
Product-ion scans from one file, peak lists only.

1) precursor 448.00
large, above 15% of base peak: m/z 398.000 352.000
